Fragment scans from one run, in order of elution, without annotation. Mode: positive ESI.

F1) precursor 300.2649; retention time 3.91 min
{"ms2": [[140.1424, 100], [263.7290, 31], [235.1681, 30], [171.1244, 28], [264.2343, 19], [123.1168, 18], [193.9457, 15], [198.9414, 14], [153.0943, 12], [208.1686, 12], [186.9045, 11], [237.1492, 11], [240.9555, 11], [170.0034, 10], [255.9261, 10], [221.0864, 10], [261.1829, 10], [248.9572, 10], [198.9077, 10], [215.0997, 10], [230.9927, 10], [168.9411, 9]]}

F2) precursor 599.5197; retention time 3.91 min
{"ms2": [[482.1411, 100], [219.1407, 95], [324.8885, 93], [520.3049, 93], [341.1321, 90], [140.1437, 85], [359.8416, 83], [597.3491, 83], [360.2117, 81], [383.8937, 81], [491.9087, 80], [597.3077, 80], [167.0761, 78], [248.0066, 78], [402.8427, 78], [460.4098, 78], [508.1337, 76], [343.8244, 73], [488.4719, 71], [493.1321, 71], [396.8932, 66], [526.2870, 66]]}

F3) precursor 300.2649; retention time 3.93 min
{"ms2": [[140.1429, 100], [263.7322, 30], [209.1538, 21], [235.1764, 19], [233.9456, 17], [124.1250, 17], [238.9521, 15], [197.1130, 14], [141.1417, 13], [169.0890, 13], [228.9289, 13], [261.1168, 13], [261.0268, 12], [206.9106, 12], [161.9991, 12], [139.0048, 12], [129.0939, 11], [147.1090, 11], [261.1876, 11], [206.9306, 11], [229.0735, 11], [252.9426, 10]]}

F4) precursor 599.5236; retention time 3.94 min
{"ms2": [[466.2979, 100], [597.2968, 94], [225.1177, 78], [328.1689, 78], [455.2634, 78], [208.9136, 76], [374.3119, 75], [435.2750, 74], [434.8516, 72], [541.8005, 72], [376.9000, 68], [464.0316, 65], [323.2269, 63], [488.4156, 62], [419.0694, 60], [486.4359, 60], [358.9632, 59], [140.1404, 57], [261.9794, 57], [366.1974, 57], [387.2905, 56], [401.8137, 54]]}

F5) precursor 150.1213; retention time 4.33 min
{"ms2": [[135.1046, 100], [134.0963, 76], [120.0805, 20], [106.0614, 10], [136.1059, 9], [107.0713, 9], [121.0857, 8], [148.1075, 6], [122.0178, 5], [135.1392, 5], [133.0865, 5], [119.0668, 4], [138.0840, 4], [105.0656, 4], [116.9266, 4], [132.0843, 4], [137.0523, 4], [101.9476, 4], [137.1109, 3], [120.0983, 3], [133.8606, 3], [118.0635, 3]]}

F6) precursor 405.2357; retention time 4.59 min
{"ms2": [[214.1214, 100], [215.1223, 35], [168.9489, 14], [277.1087, 14], [300.9225, 14], [347.1871, 14], [403.2384, 13], [232.1329, 13], [242.9212, 12], [357.1625, 12], [174.0860, 12], [188.9124, 11], [232.9205, 11], [255.1499, 11], [281.8798, 10], [299.9118, 10], [276.0959, 10], [216.1226, 9], [294.8907, 9], [285.9542, 8], [304.1973, 8], [336.9547, 8]]}

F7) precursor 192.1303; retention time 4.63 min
{"ms2": [[119.0476, 100], [91.0540, 62], [120.0522, 31], [100.0732, 19], [151.9290, 17], [176.9330, 15], [154.9637, 14], [118.0659, 13], [134.9445, 13], [92.0571, 12], [161.0120, 12], [105.9525, 11], [157.0392, 10]]}

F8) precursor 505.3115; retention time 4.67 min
{"ms2": [[487.2566, 100], [486.2434, 79], [443.2782, 62], [109.0996, 57], [332.8571, 57], [348.4153, 57], [219.0934, 53], [301.9831, 52], [472.2461, 51], [403.8257, 50], [253.1003, 46], [388.1673, 46], [313.3839, 41], [395.2414, 41], [279.2029, 37], [503.2195, 32], [460.2697, 30], [503.5365, 25], [288.9908, 23], [491.5289, 22], [225.1171, 21], [295.1332, 19]]}

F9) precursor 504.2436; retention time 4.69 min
{"ms2": [[486.2530, 100], [487.2512, 37], [502.4684, 31], [337.2687, 30], [372.0773, 30], [453.7222, 29], [399.1880, 27], [488.2689, 27], [489.3211, 26], [446.1784, 25], [501.2170, 25], [204.9823, 24], [431.0780, 24], [419.1946, 23], [430.2520, 23], [488.3196, 23], [496.2836, 23], [257.0958, 23], [276.8767, 22], [454.6595, 22], [382.2031, 21], [442.2607, 21]]}

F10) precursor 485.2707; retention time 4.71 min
{"ms2": [[412.2848, 100], [430.2973, 46], [337.2525, 43], [431.2982, 29], [413.2881, 25], [414.2898, 20], [338.2618, 19], [319.2360, 18], [470.2847, 14], [449.2842, 13], [455.0761, 12], [195.0987, 12], [161.1363, 11], [242.1713, 11], [227.1735, 11], [423.2225, 11], [193.0849, 10], [215.1787, 10], [241.9391, 10], [269.0909, 10], [320.2446, 10], [412.3480, 10]]}

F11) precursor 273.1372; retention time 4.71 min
{"ms2": [[107.0842, 100], [244.1351, 90], [253.1403, 83], [231.1401, 61], [222.1295, 55], [227.1195, 54], [237.1218, 43], [239.1734, 43], [245.1256, 42], [167.0762, 41], [198.0947, 39], [162.0850, 38], [190.0851, 37], [207.0936, 36], [168.0733, 35], [209.1263, 35], [218.0639, 35], [255.1348, 34], [113.9899, 34], [153.0526, 33]]}

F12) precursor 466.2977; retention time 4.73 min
{"ms2": [[412.2840, 100], [337.2518, 84], [209.1304, 72], [227.1428, 71], [319.2418, 57], [338.2537, 40], [213.1646, 38], [211.1464, 32], [413.2818, 32], [199.1491, 30], [158.0820, 29], [227.1779, 25], [135.1152, 24], [309.2517, 23], [161.1298, 22], [239.1781, 22], [414.2870, 19], [241.1953, 19], [215.1441, 18], [320.2469, 18], [295.2429, 17], [225.1630, 17]]}

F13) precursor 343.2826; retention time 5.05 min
{"ms2": [[240.2304, 100], [103.9893, 14], [109.0999, 13], [201.1570, 12], [228.9951, 12], [105.0698, 12], [128.9469, 12], [115.1089, 12], [183.0047, 11], [183.1709, 11], [188.9249, 11], [256.0826, 10], [256.9591, 9], [205.1309, 9], [241.2317, 9], [330.2704, 8], [268.8985, 8], [266.9309, 7], [132.9275, 7], [159.9361, 5], [168.9414, 4], [240.8354, 3]]}

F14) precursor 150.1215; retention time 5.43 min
{"ms2": [[135.1033, 100], [134.0964, 30], [120.0803, 18], [136.1067, 10], [106.0670, 4], [118.0678, 3], [135.0652, 2], [105.0575, 2], [91.0558, 2]]}

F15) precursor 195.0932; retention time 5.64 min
{"ms2": [[121.0291, 100], [95.0498, 51], [96.0530, 22], [149.0624, 22], [46.0278, 16], [121.0549, 14], [122.9482, 14], [192.2396, 14], [126.9658, 13], [189.0603, 13], [151.0257, 12], [156.9774, 11], [165.0349, 11], [122.0299, 11], [122.9746, 11], [139.0351, 10], [93.0347, 10], [116.9266, 8], [192.9771, 8]]}

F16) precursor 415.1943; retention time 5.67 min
{"ms2": [[119.0849, 100], [135.0792, 22], [107.0867, 15], [91.0566, 14], [120.0889, 12], [224.9444, 9], [104.0631, 8], [117.0745, 8], [136.0825, 8], [133.0950, 8], [398.3502, 7], [188.9208, 7], [254.1657, 6], [149.0609, 6], [269.0093, 6], [105.0677, 6], [103.0538, 6], [329.9846, 6], [327.1780, 5], [408.8411, 5], [157.1022, 5], [302.1220, 5]]}

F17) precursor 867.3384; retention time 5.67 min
{"ms2": [[453.1652, 100], [454.1670, 25], [455.1661, 13], [456.1765, 5], [325.1939, 4], [294.9218, 3], [698.3398, 3], [735.6988, 3], [436.2177, 3], [685.1130, 3], [457.3036, 3], [528.8704, 3], [226.9517, 3], [266.1575, 3], [792.3771, 3], [806.7607, 3], [553.8692, 3], [507.3047, 3], [437.2017, 2], [451.2422, 2], [535.0073, 2], [789.4667, 2]]}

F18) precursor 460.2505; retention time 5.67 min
{"ms2": [[119.0860, 100], [135.0795, 85], [375.8997, 20], [241.0639, 18], [416.2180, 18], [111.0456, 18], [151.0379, 18], [107.0858, 17], [120.0918, 17], [271.0828, 17], [117.0709, 16], [415.2117, 16], [305.2398, 14], [349.1966, 14], [373.2651, 14], [99.0449, 14], [107.9658, 13], [158.9585, 13], [458.1808, 12], [365.8545, 12], [91.0510, 12], [369.9427, 12]]}

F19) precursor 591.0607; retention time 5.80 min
{"ms2": [[327.0074, 100], [329.0065, 77], [116.0530, 48], [327.9990, 21], [409.1467, 20], [508.8295, 20], [275.7092, 18], [525.2149, 18], [329.9916, 17], [253.1385, 16], [177.0897, 16], [228.9617, 15], [383.8159, 15], [477.2507, 15], [118.0486, 15], [349.1256, 15], [517.2365, 14], [293.1232, 13], [531.2847, 13], [436.9077, 13], [351.1739, 13], [389.1368, 13]]}

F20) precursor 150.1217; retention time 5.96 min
{"ms2": [[135.1033, 100], [134.0952, 58], [120.0803, 18], [136.1059, 16], [106.0656, 6], [121.0844, 6], [118.0645, 6], [107.0741, 5], [133.0924, 4], [91.0536, 4], [115.0532, 4], [119.0764, 4], [138.0881, 3], [122.0977, 3], [103.0536, 2], [122.0603, 2], [137.1063, 2], [93.0672, 2], [148.1075, 2], [134.1507, 2]]}

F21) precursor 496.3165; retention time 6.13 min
{"ms2": [[184.0730, 100], [124.9992, 30], [494.3446, 27], [263.1273, 24], [420.3250, 20], [186.0813, 18], [272.1653, 17], [292.8714, 17], [121.0972, 17], [257.1570, 17], [350.9542, 17], [212.0694, 16], [313.2719, 16], [337.1598, 16], [107.9679, 16], [188.9127, 15], [123.1160, 14], [263.2015, 14], [124.0851, 13], [147.1162, 13], [246.9144, 13], [422.8012, 13]]}

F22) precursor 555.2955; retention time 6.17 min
{"ms2": [[289.1537, 100], [233.0908, 23], [290.1561, 14], [307.1637, 10], [177.0279, 7], [251.1015, 4], [234.0958, 2], [308.1671, 2], [291.1612, 2]]}

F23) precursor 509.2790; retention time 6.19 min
{"ms2": [[289.1545, 100], [243.1332, 33], [244.1343, 27], [243.2909, 16], [189.1317, 16], [120.9659, 15], [290.1295, 15], [104.1112, 13], [234.0918, 13], [306.9566, 13], [133.8377, 13], [216.0996, 12], [233.0880, 12], [507.3249, 12], [307.1484, 12], [177.0253, 11], [449.3210, 11], [114.0651, 11], [307.1713, 11], [290.1597, 11], [251.0187, 11], [242.2800, 10]]}

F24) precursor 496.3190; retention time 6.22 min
{"ms2": [[184.0725, 100], [104.1066, 34], [258.1102, 15], [105.1118, 12], [185.0790, 10], [478.3245, 10], [313.2738, 9], [163.1100, 7], [295.1161, 7], [479.3297, 6], [166.0629, 6], [226.9483, 6], [369.1349, 6], [158.9582, 5], [349.1662, 5], [357.1435, 5], [124.9977, 5], [199.0395, 5], [259.1293, 5], [98.9794, 5], [299.9702, 5], [267.0702, 5]]}

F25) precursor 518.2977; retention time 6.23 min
{"ms2": [[459.2447, 100], [104.1091, 44], [460.2488, 31], [146.9792, 21], [291.1024, 17], [205.1960, 15], [489.1933, 15], [244.9041, 14], [415.2596, 14], [233.1178, 14], [154.9987, 13], [105.1104, 13], [317.2040, 13], [420.0875, 13], [242.2763, 12], [291.1568, 12], [416.2498, 12], [335.9324, 12], [313.2711, 12], [385.1931, 12], [461.2480, 12], [403.2061, 11]]}

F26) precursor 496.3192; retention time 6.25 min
{"ms2": [[184.0722, 100], [104.1066, 23], [185.0779, 13], [478.3166, 13], [258.1078, 11], [125.0034, 10], [234.9597, 7], [167.0656, 7], [334.2127, 7], [458.8189, 7], [313.2710, 7], [113.9861, 6], [380.1474, 6], [105.1042, 6], [217.1035, 6], [480.3418, 6], [158.9645, 6], [166.0614, 6], [220.9442, 6], [213.1019, 5], [163.0108, 5], [163.1099, 5]]}

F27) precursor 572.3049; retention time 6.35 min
{"ms2": [[445.2690, 100], [504.3429, 56], [446.2697, 39], [104.1064, 32], [505.3542, 26], [105.1103, 12], [146.9786, 11], [423.2204, 9], [298.9101, 9], [306.0053, 9], [537.1501, 8], [184.0832, 8], [505.3076, 8], [95.0108, 8], [209.0833, 7], [445.3821, 7], [447.2813, 7], [338.7769, 7], [250.9682, 7], [420.9536, 7], [393.3177, 7], [483.2305, 7]]}

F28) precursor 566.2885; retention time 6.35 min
{"ms2": [[104.1077, 100], [461.2311, 41], [378.9194, 24], [184.0670, 21], [357.1592, 21], [268.0376, 20], [379.2410, 20], [205.0853, 19], [324.1147, 19], [287.0493, 18], [296.0474, 18], [464.3401, 18], [158.9636, 17], [265.1035, 17], [424.2327, 17], [101.0755, 16], [310.2919, 16], [406.2017, 16], [453.2230, 16], [362.2737, 16], [254.9850, 16], [445.2673, 16]]}

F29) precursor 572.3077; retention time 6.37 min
{"ms2": [[445.2649, 100], [504.3354, 34], [446.2687, 22], [104.1054, 18], [261.1516, 16], [266.9662, 16], [146.9856, 15], [234.9812, 15], [506.3273, 15], [177.0658, 15], [237.1032, 15], [447.2753, 15], [468.3059, 15], [282.9031, 14], [302.9211, 14], [424.2380, 14], [535.2229, 14], [517.1998, 13], [371.1528, 13], [414.8502, 13], [470.2158, 13], [561.3264, 13]]}

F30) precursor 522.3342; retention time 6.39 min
{"ms2": [[184.0734, 100], [104.1065, 32], [185.0729, 20], [131.0113, 13], [476.2854, 13], [251.1284, 11], [188.9177, 11], [517.1226, 11], [235.1184, 10], [321.2397, 10], [334.1473, 10], [186.0700, 10], [263.1170, 10], [210.0796, 10], [289.1498, 10], [271.1595, 9], [317.1720, 9], [339.2774, 9], [242.9985, 9], [484.2230, 9], [313.0351, 9], [306.3459, 8]]}

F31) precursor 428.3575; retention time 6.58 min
{"ms2": [[309.2752, 100], [310.2809, 20], [127.0754, 17], [226.9445, 17], [311.2945, 17], [93.0691, 16], [143.0813, 16], [179.9078, 15], [219.0579, 14], [150.0974, 13], [309.3172, 13], [253.0273, 13], [294.0024, 13], [277.1050, 12], [245.1064, 12], [256.9137, 12], [137.1382, 11], [149.1237, 10], [313.0456, 10], [369.1958, 9], [374.2376, 9], [165.1240, 9]]}

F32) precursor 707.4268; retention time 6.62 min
{"ms2": [[309.1386, 100], [531.5084, 100], [542.9944, 90], [617.3287, 90], [583.7968, 88], [660.3762, 83], [185.0830, 82], [511.2375, 82], [631.7718, 80], [365.1952, 78], [397.8408, 77], [524.4250, 77], [605.0826, 77], [571.3757, 75], [361.1371, 72], [504.7693, 72], [304.9018, 68], [433.2206, 68], [381.2928, 67], [443.2568, 65], [705.5668, 65], [288.9262, 63]]}

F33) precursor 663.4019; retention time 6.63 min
{"ms2": [[238.9144, 100], [628.3798, 90], [184.0691, 89], [357.1431, 81], [226.9450, 73], [616.7948, 73], [293.1328, 70], [629.4329, 69], [123.0781, 63], [661.5223, 63], [288.9215, 61], [281.1347, 59], [294.9039, 58], [392.8746, 58], [325.8860, 57], [661.4250, 55], [277.1082, 54], [603.3851, 54], [289.0988, 52], [403.2137, 51], [614.0350, 51], [236.9221, 50]]}

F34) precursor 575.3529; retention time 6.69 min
{"ms2": [[371.1602, 100], [365.1352, 58], [278.9373, 48], [366.8904, 48], [247.1300, 45], [505.3385, 44], [381.0372, 43], [263.1206, 42], [573.3577, 42], [572.4097, 41], [572.7907, 40], [538.5667, 39], [393.3016, 34], [572.3526, 33], [182.0849, 33], [201.9649, 33], [288.9167, 33], [461.1588, 33], [514.8088, 33], [405.2553, 31], [458.1464, 31], [107.9636, 29]]}

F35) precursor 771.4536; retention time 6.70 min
{"ms2": [[282.9502, 100], [330.9106, 84], [449.2445, 80], [226.9486, 75], [398.2109, 75], [421.2350, 67], [498.9701, 67], [605.2308, 67], [516.4628, 63], [753.4449, 63], [518.8491, 59], [269.1332, 56], [246.0175, 53], [638.2778, 53], [467.3120, 52], [558.5107, 50], [304.8886, 48], [430.9174, 48], [725.5958, 48], [272.0140, 45], [437.1990, 45], [670.6871, 45]]}

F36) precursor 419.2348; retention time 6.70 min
{"ms2": [[416.7417, 100], [220.9298, 95], [106.9445, 82], [332.9447, 80], [195.0728, 77], [403.2866, 77], [317.1902, 73], [291.1469, 65], [216.9192, 64], [417.2172, 64], [301.2852, 61], [360.3404, 61], [280.1618, 59], [416.3688, 58], [218.8963, 50], [192.9908, 44], [381.2820, 44], [181.0471, 42], [361.3081, 42], [373.8919, 41], [295.1438, 38], [174.1281, 26]]}

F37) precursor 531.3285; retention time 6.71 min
{"ms2": [[194.9344, 100], [175.9550, 96], [315.0134, 90], [396.8451, 89], [141.1193, 82], [161.0273, 81], [388.2846, 81], [483.2903, 81], [289.1506, 78], [367.9120, 78], [184.0907, 77], [207.0703, 77], [509.3315, 77], [194.9945, 73], [324.8845, 73], [349.6681, 73], [391.2117, 73], [502.5273, 71], [448.0590, 67], [512.8544, 66], [291.1157, 64], [443.8395, 64]]}

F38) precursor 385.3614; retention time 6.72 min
{"ms2": [[324.3228, 100], [325.3268, 40], [278.1163, 18], [146.9999, 17], [235.7504, 16], [111.1168, 16], [198.9102, 15], [123.0803, 14], [137.1312, 14], [251.0525, 14], [213.0756, 14], [112.0355, 13], [325.2110, 13], [178.0999, 12], [315.1794, 12], [329.2394, 12], [281.0580, 12], [251.1314, 11], [383.2792, 10], [204.0258, 10], [338.2925, 10], [205.0562, 10]]}

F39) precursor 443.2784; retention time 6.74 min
{"ms2": [[167.1044, 100], [401.1748, 95], [193.9901, 85], [259.0461, 85], [439.3109, 84], [109.0664, 79], [318.1370, 73], [355.2655, 73], [385.2089, 71], [127.1092, 70], [189.0126, 68], [390.8698, 63], [123.1180, 62], [126.0389, 60], [317.1260, 59], [431.1773, 58], [169.1145, 56], [363.1449, 56], [113.0617, 52], [440.2584, 52], [368.1683, 49], [228.9525, 47]]}

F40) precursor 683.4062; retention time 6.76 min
{"ms2": [[209.9908, 100], [224.9266, 97], [519.9111, 95], [272.9507, 86], [323.9428, 83], [419.1834, 83], [412.0387, 79], [660.8645, 77], [407.2414, 71], [270.3037, 68], [184.0779, 66], [412.7460, 66], [561.9124, 65], [672.3795, 62], [459.2467, 60], [409.2238, 58], [518.8135, 58], [680.4489, 58], [402.1528, 55], [409.9850, 55], [438.7781, 54], [526.7538, 52]]}

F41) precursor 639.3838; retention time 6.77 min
{"ms2": [[361.1724, 100], [140.9638, 82], [313.1628, 82], [334.8980, 77], [271.3321, 76], [370.2493, 74], [489.1416, 69], [560.4603, 67], [453.0283, 64], [132.9849, 60], [163.1460, 56], [301.1357, 56], [461.2876, 55], [220.9389, 52], [269.2217, 51], [532.6810, 51], [366.8795, 50], [529.0402, 49], [278.8778, 47], [245.1165, 46], [547.9465, 46], [361.2405, 45]]}

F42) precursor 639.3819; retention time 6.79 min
{"ms2": [[226.9514, 100], [301.1316, 72], [300.9149, 71], [170.9674, 66], [175.0694, 66], [158.9658, 65], [356.8728, 64], [569.8362, 63], [592.7952, 63], [480.1067, 60], [637.3863, 58], [270.3096, 57], [361.1921, 56], [371.1539, 56], [262.9267, 52], [553.3018, 50], [304.9265, 49], [296.0263, 48], [346.2383, 48], [406.3735, 48], [439.1732, 46], [503.1572, 46]]}

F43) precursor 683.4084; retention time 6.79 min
{"ms2": [[519.4971, 100], [155.0879, 94], [392.8830, 90], [288.9199, 80], [391.2240, 77], [402.2397, 77], [301.1399, 72], [341.8750, 72], [546.3562, 72], [547.3352, 70], [132.9869, 69], [372.6534, 69], [616.8550, 69], [504.8014, 68], [266.1247, 65], [226.9514, 61], [441.2820, 61], [549.8943, 58], [311.9307, 54], [518.4996, 54], [571.8380, 54], [535.3748, 52]]}

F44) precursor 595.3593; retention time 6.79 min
{"ms2": [[301.1459, 100], [267.1191, 84], [311.1508, 66], [252.8883, 65], [340.2982, 63], [306.9455, 61], [262.9106, 59], [318.1121, 59], [318.2222, 55], [337.2359, 55], [366.2080, 54], [263.1978, 53], [532.1241, 53], [304.8987, 51], [233.9543, 49], [320.8761, 49], [361.2700, 49], [366.3147, 48], [563.3746, 48], [299.8945, 47], [392.8751, 46], [339.2930, 45]]}

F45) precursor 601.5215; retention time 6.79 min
{"ms2": [[332.2363, 100], [333.2409, 25], [334.2346, 24], [543.3120, 11], [350.2456, 9], [336.1222, 8], [262.1689, 8], [184.0748, 7], [301.1393, 7], [155.0086, 7], [330.9501, 6], [146.9784, 6], [174.9509, 6], [250.9456, 6], [341.3053, 6], [598.3904, 6], [314.8443, 6], [335.2284, 6], [330.9153, 6], [331.2435, 5], [382.1565, 5], [333.7292, 5]]}

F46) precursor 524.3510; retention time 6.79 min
{"ms2": [[184.0728, 100], [341.3019, 37], [104.1072, 23], [506.3601, 13], [342.3099, 10], [258.1126, 10], [447.2860, 9], [185.0720, 6], [188.0408, 6], [122.0955, 5], [163.0160, 5], [95.0844, 5], [330.9103, 5], [155.0090, 5], [390.1934, 5], [388.1596, 5], [509.3815, 5], [105.1145, 5], [124.9999, 5], [288.9232, 5], [213.1863, 5], [393.2894, 5]]}

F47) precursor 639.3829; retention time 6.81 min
{"ms2": [[270.3231, 100], [251.2361, 88], [637.1876, 86], [569.3430, 83], [262.9174, 80], [184.0723, 71], [186.0731, 71], [313.1379, 71], [220.9328, 68], [362.1940, 68], [270.8502, 67], [423.2554, 67], [314.8624, 65], [424.8701, 61], [492.3022, 61], [244.9979, 59], [518.5139, 59], [257.0037, 58], [632.2438, 58], [615.6750, 56], [282.9035, 53], [531.4319, 53]]}

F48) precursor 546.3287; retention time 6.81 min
{"ms2": [[487.2755, 100], [270.3127, 38], [104.1070, 29], [189.9891, 18], [461.2664, 18], [105.1126, 17], [187.1252, 16], [487.4174, 16], [273.3287, 15], [354.8610, 14], [341.3117, 14], [529.1496, 14], [403.2293, 13], [273.2135, 13], [281.9035, 13], [271.3091, 13], [342.3090, 13], [455.0635, 12], [489.2795, 12], [532.0377, 12], [446.2968, 12], [199.0595, 11]]}

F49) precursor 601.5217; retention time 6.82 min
{"ms2": [[332.2357, 100], [334.2338, 48], [333.2435, 24], [341.3108, 16], [335.2412, 15], [543.3206, 11], [251.0153, 10], [270.3100, 10], [330.2052, 10], [355.1909, 10], [332.2915, 10], [325.1293, 10], [175.1302, 10], [271.1548, 10], [302.1427, 9], [586.8317, 9], [186.1708, 9], [359.1930, 9], [376.8958, 9], [262.9257, 9], [366.9249, 9], [332.3532, 9]]}

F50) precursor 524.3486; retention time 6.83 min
{"ms2": [[184.0737, 100], [341.3010, 41], [185.0759, 19], [104.1086, 18], [155.0142, 15], [487.3641, 14], [125.0071, 13], [226.9553, 12], [105.1128, 12], [521.2698, 12], [258.1095, 11], [268.2728, 11], [272.0740, 11], [199.0404, 10], [262.2376, 10], [495.2577, 10], [522.3881, 10], [191.0995, 9], [186.0112, 9], [211.0625, 9], [179.0662, 9], [262.9213, 9]]}

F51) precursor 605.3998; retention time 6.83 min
{"ms2": [[334.2303, 100], [184.0723, 80], [335.2362, 32], [337.7162, 28], [528.2861, 27], [363.2639, 26], [323.2418, 25], [304.9173, 24], [278.2439, 24], [262.9213, 23], [588.4060, 23], [402.3292, 23], [506.2711, 23], [459.3073, 22], [186.0790, 22], [332.2341, 21], [414.9492, 20], [224.0683, 20], [289.2222, 20], [299.1586, 20], [331.2158, 20], [229.1010, 19]]}

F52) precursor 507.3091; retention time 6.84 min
{"ms2": [[473.3084, 100], [221.1198, 86], [345.1629, 86], [302.1400, 75], [190.9702, 71], [505.3446, 69], [399.2375, 67], [283.0181, 66], [146.9814, 64], [234.1227, 64], [419.2005, 64], [491.3282, 64], [317.0494, 63], [158.9633, 60], [315.1705, 60], [455.0010, 60], [295.1174, 59], [184.0701, 58], [223.0595, 58], [303.2377, 58], [104.1053, 55], [236.9203, 55]]}

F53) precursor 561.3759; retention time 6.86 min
{"ms2": [[211.0941, 100], [220.9371, 85], [302.1467, 77], [525.2527, 77], [155.0141, 76], [469.2770, 76], [107.9721, 75], [345.2329, 75], [279.1607, 73], [291.1544, 72], [292.8990, 70], [362.8237, 66], [393.8947, 66], [347.1510, 65], [262.9211, 63], [355.1353, 63], [363.2598, 62], [424.2886, 59], [288.9170, 58], [424.8627, 58], [200.9456, 52], [295.1411, 52]]}

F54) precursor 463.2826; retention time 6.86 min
{"ms2": [[113.0578, 100], [245.1448, 93], [158.9738, 91], [186.0811, 89], [243.1298, 84], [437.1906, 81], [332.2232, 77], [315.1172, 72], [199.1048, 69], [192.9415, 68], [282.1413, 68], [399.2292, 68], [461.2923, 63], [228.1018, 62], [256.9403, 62], [206.9967, 61], [170.9419, 58], [247.9572, 58], [377.2868, 58], [401.2637, 58], [226.2121, 53], [256.9117, 53]]}

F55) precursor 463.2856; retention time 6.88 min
{"ms2": [[395.1862, 100], [127.0397, 79], [99.0785, 67], [357.8400, 61], [377.1739, 61], [156.0711, 60], [376.8764, 60], [292.9257, 57], [310.8879, 56], [141.0535, 54], [378.0286, 54], [186.0866, 53], [396.1841, 53], [337.1632, 51], [433.3086, 49], [194.9338, 47], [198.9612, 46], [200.9508, 46], [184.0776, 45], [451.3265, 43], [459.3442, 43], [210.7844, 42]]}

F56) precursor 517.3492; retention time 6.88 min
{"ms2": [[125.0957, 100], [191.1044, 90], [188.1037, 85], [246.9392, 84], [415.1628, 84], [449.1771, 81], [123.9432, 72], [237.1433, 71], [342.1735, 71], [395.3211, 71], [402.2361, 71], [158.9710, 69], [334.8722, 68], [459.3826, 66], [426.1919, 65], [376.3279, 60], [323.0977, 59], [513.7122, 59], [299.8706, 57], [107.9616, 56], [119.0907, 54], [319.1604, 54]]}

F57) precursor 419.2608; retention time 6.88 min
{"ms2": [[293.1359, 100], [352.8692, 84], [171.0639, 66], [283.0775, 64], [333.1554, 64], [285.1606, 59], [181.0820, 55], [265.1454, 54], [295.1507, 54], [417.2639, 54], [132.9893, 53], [189.9205, 51], [245.0632, 51], [294.1395, 49], [136.9288, 48], [349.1964, 46], [373.2534, 44], [359.1438, 42], [414.9925, 25], [285.2716, 20]]}

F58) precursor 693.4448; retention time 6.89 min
{"ms2": [[535.3524, 100], [435.1707, 97], [301.9212, 82], [517.1279, 82], [571.3342, 79], [691.3361, 75], [505.3833, 71], [295.1849, 70], [351.1777, 70], [488.8286, 68], [301.1264, 65], [200.9508, 64], [431.1364, 64], [485.2929, 62], [489.2027, 62], [174.9511, 61], [356.8995, 61], [520.7821, 57], [505.1507, 55], [668.0612, 53], [622.3792, 52], [184.0763, 49]]}

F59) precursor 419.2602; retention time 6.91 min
{"ms2": [[311.2495, 100], [287.0727, 89], [334.8612, 89], [417.3026, 88], [379.0624, 86], [233.1120, 85], [293.1335, 82], [339.2567, 82], [249.1898, 80], [162.9171, 78], [168.9801, 78], [155.0633, 77], [171.0587, 77], [402.2641, 77], [189.0438, 75], [186.9155, 72], [378.2298, 72], [417.1725, 66], [330.2774, 65], [349.1889, 63], [205.0566, 60], [334.1660, 58]]}

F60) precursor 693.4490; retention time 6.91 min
{"ms2": [[335.1635, 100], [690.3961, 90], [433.2299, 87], [480.8269, 82], [226.9426, 81], [410.8675, 76], [449.2487, 74], [158.9659, 67], [385.2014, 67], [646.3277, 67], [657.7567, 67], [691.5087, 67], [243.0672, 63], [275.1676, 63], [498.1480, 63], [574.2301, 63], [480.2642, 60], [271.9714, 58], [546.9959, 58], [288.9098, 57], [297.1336, 56], [384.9827, 56]]}

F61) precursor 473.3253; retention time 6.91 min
{"ms2": [[471.2828, 100], [224.1719, 85], [312.2087, 79], [200.0659, 78], [408.1933, 76], [163.1483, 74], [389.1674, 73], [311.2949, 71], [388.3129, 68], [407.1766, 68], [377.9280, 67], [200.9508, 64], [413.2389, 64], [213.1080, 60], [362.2431, 60], [441.2991, 59], [184.0722, 58], [336.2210, 56], [221.9041, 55], [293.1812, 55], [394.1625, 55], [353.0411, 54]]}

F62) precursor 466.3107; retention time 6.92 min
{"ms2": [[294.3148, 100], [295.3160, 30], [312.3260, 25], [392.2929, 12], [155.0107, 11], [313.3326, 9], [463.3052, 8], [448.3173, 6], [142.0292, 5], [194.9310, 5], [464.3043, 4], [393.2978, 4], [253.1385, 3], [209.0399, 3], [296.3193, 3], [449.3296, 3], [335.1853, 3], [406.2855, 3], [449.3751, 3], [281.1786, 3], [198.0470, 3], [279.1500, 3]]}

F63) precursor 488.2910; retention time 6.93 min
{"ms2": [[445.2686, 100], [176.9904, 36], [446.2650, 30], [195.0086, 16], [145.9974, 16], [296.1806, 14], [365.2993, 13], [120.9609, 12], [428.2570, 12], [335.3274, 12], [367.2906, 11], [216.9836, 11], [254.1052, 11], [486.3556, 11], [347.2947, 10], [431.2478, 10], [179.0683, 10], [219.0553, 9], [164.0086, 9], [239.0656, 9], [447.2713, 9], [479.2396, 8]]}

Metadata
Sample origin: Acropora yongei
Mass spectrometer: maXis
Study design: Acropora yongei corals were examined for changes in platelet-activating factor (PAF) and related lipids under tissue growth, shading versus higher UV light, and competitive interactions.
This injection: material: coral tissue extract; extract: 70% methanol; method: C18 UPLC, positive ESI, maXis Q-TOF
Dataset: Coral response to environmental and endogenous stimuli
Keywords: coral, bleaching, growth, ontogeny
MassIVE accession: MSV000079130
